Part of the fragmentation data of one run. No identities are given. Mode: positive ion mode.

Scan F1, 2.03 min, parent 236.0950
m/z,интенсивность
84.0447,0.277
91.0557,0.083
102.0547,0.096
107.0737,0.092
130.0511,0.122
134.0588,0.084
136.0739,0.104
147.0718,0.070
149.0622,0.082
151.0618,0.083
152.0713,0.276
160.0734,0.083
177.0547,0.188
178.0861,1.000

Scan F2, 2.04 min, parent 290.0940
m/z,интенсивность
121.0966,0.219
123.0183,0.156
129.0301,0.153
144.0269,1.000
157.0779,0.126
159.0970,0.156
159.9317,0.203
162.0796,0.186
185.0811,0.147
199.0890,0.242
200.0871,0.171
212.0880,0.275
233.0322,0.135
285.1102,0.171

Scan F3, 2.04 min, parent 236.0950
m/z,интенсивность
84.0439,0.539
108.0781,0.173
122.0983,0.179
132.0870,0.102
134.0941,0.115
135.0480,0.100
151.0777,0.124
152.0683,0.282
174.0966,0.209
177.0558,0.296
178.0851,1.000
178.0942,0.723
179.0866,0.138
194.0930,0.119

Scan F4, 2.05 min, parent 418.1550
m/z,интенсивность
84.0781,0.185
84.0853,0.376
138.0558,0.270
198.0719,0.194
212.0934,0.708
240.0863,1.000
244.1631,0.448
252.1166,0.126
257.1130,0.427
258.0969,0.336
258.1107,0.170
275.1196,0.237
275.1277,0.126
320.1201,0.167

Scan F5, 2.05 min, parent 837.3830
m/z,интенсивность
386.1533,0.056
580.3514,0.077
627.8826,0.062
634.2799,0.130
634.3065,0.837
634.3271,0.212
635.2981,0.114
635.3153,0.167
730.3250,0.061
819.3742,0.622
819.3941,0.247
820.3691,0.116
820.4061,0.330
837.3762,1.000

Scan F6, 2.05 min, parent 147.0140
m/z,интенсивность
65.0399,0.153
79.0637,0.038
91.0545,1.000
91.0602,0.287
92.0521,0.050
92.0622,0.037
101.0341,0.037
103.0557,0.037
106.0637,0.025
118.0683,0.032
119.0494,0.204
120.0827,0.062
131.0620,0.043
132.0837,0.024

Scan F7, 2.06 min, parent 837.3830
m/z,интенсивность
168.0654,0.042
457.5269,0.074
474.2230,0.132
493.9969,0.040
545.2446,0.054
545.2623,0.097
577.1479,0.050
634.3007,1.000
634.3283,0.285
635.3044,0.249
730.3066,0.067
819.3768,0.658
820.3773,0.213
837.3884,0.583

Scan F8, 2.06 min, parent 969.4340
m/z,интенсивность
431.1655,0.026
563.2695,0.365
564.2697,0.079
612.2964,0.054
670.3132,0.044
730.3228,0.029
748.3259,0.052
748.3608,0.100
749.3187,0.033
766.3575,0.084
767.3366,0.026
951.4205,0.434
952.4247,0.138
969.4294,1.000

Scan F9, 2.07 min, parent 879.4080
m/z,интенсивность
328.1075,0.050
522.1288,0.046
524.6611,0.053
546.0279,0.044
634.3014,0.721
635.3120,0.313
687.2615,0.046
819.3785,0.151
819.4011,0.048
820.3926,0.060
836.4233,0.093
861.2786,0.042
862.3805,0.053
879.4114,1.000

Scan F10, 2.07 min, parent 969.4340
m/z,интенсивность
563.2690,0.281
564.2745,0.070
671.2830,0.068
730.3174,0.050
730.3401,0.060
730.3596,0.031
748.3402,0.068
749.3332,0.028
766.3536,0.043
767.3528,0.061
951.4166,0.282
952.4027,0.052
952.4324,0.114
969.4273,1.000

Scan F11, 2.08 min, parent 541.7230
m/z,интенсивность
126.0563,0.414
138.0547,1.000
144.0712,0.218
149.0704,0.160
161.0953,0.104
168.0693,0.254
169.0680,0.124
186.0729,0.132
186.0836,0.177
204.0876,0.368
213.0992,0.121
244.1297,0.125
373.1709,0.119
474.2202,0.416

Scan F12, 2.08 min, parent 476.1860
m/z,интенсивность
126.0528,0.203
126.0610,0.161
138.0565,1.000
144.0709,0.098
149.0775,0.101
168.0675,0.108
186.0781,0.106
204.0883,0.117
240.1165,0.114
244.1290,0.088
348.1807,0.104
373.1824,0.177
460.1457,0.101
476.1887,0.087

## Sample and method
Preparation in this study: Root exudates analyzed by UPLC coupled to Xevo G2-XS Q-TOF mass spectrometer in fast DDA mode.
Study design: Root exudates of about 19 cover crop species were profiled by untapped LC-MS/MS in data-dependent acquisition mode. Each species has about three replicates, alongside pooled QC and blank samples. The design supports comparing exudate profiles between species.
Run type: pooled QC
Study: CoverCrop RootExudates LCMS/MS DDA
